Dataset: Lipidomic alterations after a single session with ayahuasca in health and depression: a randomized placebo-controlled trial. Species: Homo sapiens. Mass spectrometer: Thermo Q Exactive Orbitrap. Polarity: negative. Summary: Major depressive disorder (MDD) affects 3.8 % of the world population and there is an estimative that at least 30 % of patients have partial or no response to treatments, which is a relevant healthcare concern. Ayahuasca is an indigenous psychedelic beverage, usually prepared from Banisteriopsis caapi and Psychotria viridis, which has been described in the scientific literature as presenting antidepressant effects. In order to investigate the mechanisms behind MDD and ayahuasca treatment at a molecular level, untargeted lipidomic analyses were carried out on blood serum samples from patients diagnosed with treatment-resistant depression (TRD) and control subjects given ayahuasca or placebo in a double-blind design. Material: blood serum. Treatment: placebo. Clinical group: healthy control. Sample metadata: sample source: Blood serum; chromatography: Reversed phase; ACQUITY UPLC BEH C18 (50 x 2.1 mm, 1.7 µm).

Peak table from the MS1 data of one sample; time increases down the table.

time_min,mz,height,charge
8.73,158.9889,1.4e5,-
8.73,485.2136,1.3e5,-
8.73,509.3154,1.3e5,-
8.73,256.9460,1.1e5,-
8.74,557.2986,4.9e5,1
8.74,480.3250,4.5e5,-
8.74,621.2989,3.6e5,-
8.74,647.5113,2.7e5,-
8.74,717.4616,2.6e5,-
8.74,407.2929,2.3e5,-
8.74,283.1917,2.1e5,-
8.74,357.1918,1.9e5,-
8.74,224.9929,1.9e5,-
8.74,319.0336,1.9e5,-
8.74,466.5767,1.7e5,-
8.74,217.0891,1.7e5,-
8.74,122.0328,1.4e5,-
8.74,245.9969,1.2e5,-
8.75,137.0274,4.2e5,-
8.75,515.2810,4.1e5,-
8.75,297.2799,3.8e5,-
8.75,242.1760,3.8e5,-
8.75,141.0111,3.2e5,-
8.75,466.0419,2.7e5,-
8.75,525.3091,2.7e5,-
8.75,463.2929,2.7e5,-
8.75,369.3011,2.6e5,-
8.75,187.0975,2.4e5,-
8.75,801.2631,2.4e5,-
8.75,203.9907,2.1e5,-
8.75,387.2031,1.8e5,-
8.75,116.2039,1.8e5,-
8.75,327.2539,1.7e5,-
8.75,225.1132,1.7e5,-
8.75,442.9792,1.5e5,-
8.75,343.1759,1.4e5,-
8.75,141.0536,9.5e4,-
8.76,465.5662,3.8e5,-
8.76,497.3156,3.6e5,-
8.76,285.2707,2.4e5,-
8.76,127.0400,2.4e5,-
8.76,285.2072,2.3e5,-
8.76,681.3021,2.2e5,-
8.76,257.1395,2.2e5,-
8.76,378.0590,1.9e5,-
8.76,215.1288,1.7e5,-
8.76,449.0989,1.6e5,-
8.76,300.0810,1.5e5,-
8.76,116.4531,1.4e5,-
8.76,359.2078,1.4e5,-
8.76,433.3158,1.3e5,-
8.76,153.0919,1.1e5,-
8.76,424.3877,1.0e5,-
8.77,465.0347,5.2e5,-
8.77,595.2756,4.2e5,-
8.77,542.3002,3.7e5,-
8.77,359.1708,2.2e5,-
8.77,374.3014,2.2e5,-
8.77,345.1554,1.6e5,-
8.77,399.2381,9.8e4,-
8.79,604.2520,3.5e5,-
8.79,397.3517,3.0e5,-
8.79,663.5285,2.2e5,-
8.79,363.0427,1.9e5,-
8.79,433.2451,1.4e5,-
8.80,454.2915,3.9e5,-
8.80,185.1182,2.3e5,-
8.80,173.0454,1.4e5,-
8.81,565.2672,2.4e5,-
8.81,118.9695,2.1e5,-
8.82,465.5815,5.1e5,-
8.82,484.2645,3.7e5,-
8.82,691.5597,3.2e5,-
8.82,517.2658,2.7e5,-
8.82,339.2900,2.6e5,-
8.82,302.9988,2.3e5,-
8.82,793.5678,2.1e5,-
8.82,149.0093,2.1e5,-
8.82,216.9885,1.9e5,-
8.82,116.9285,1.8e5,-
8.82,625.2867,1.8e5,-
8.82,112.9823,1.8e5,-
8.82,116.5792,1.8e5,-
8.82,364.9854,1.7e5,-
8.82,526.3131,1.5e5,-
8.82,257.2396,1.4e5,-
8.82,116.0800,1.2e5,-
8.83,407.2823,5.2e5,-
8.83,137.0274,4.7e5,-
8.83,325.3111,4.0e5,-
8.83,203.0294,2.0e5,-
8.83,201.0767,1.8e5,-
8.83,548.2975,1.7e5,-
8.83,264.9461,1.6e5,-
8.83,162.0196,1.3e5,-
8.85,434.8605,1.7e5,-
8.85,113.0608,1.6e5,-
8.85,123.9019,1.6e5,-
8.85,255.9487,1.5e5,-
8.85,476.9855,1.5e5,-
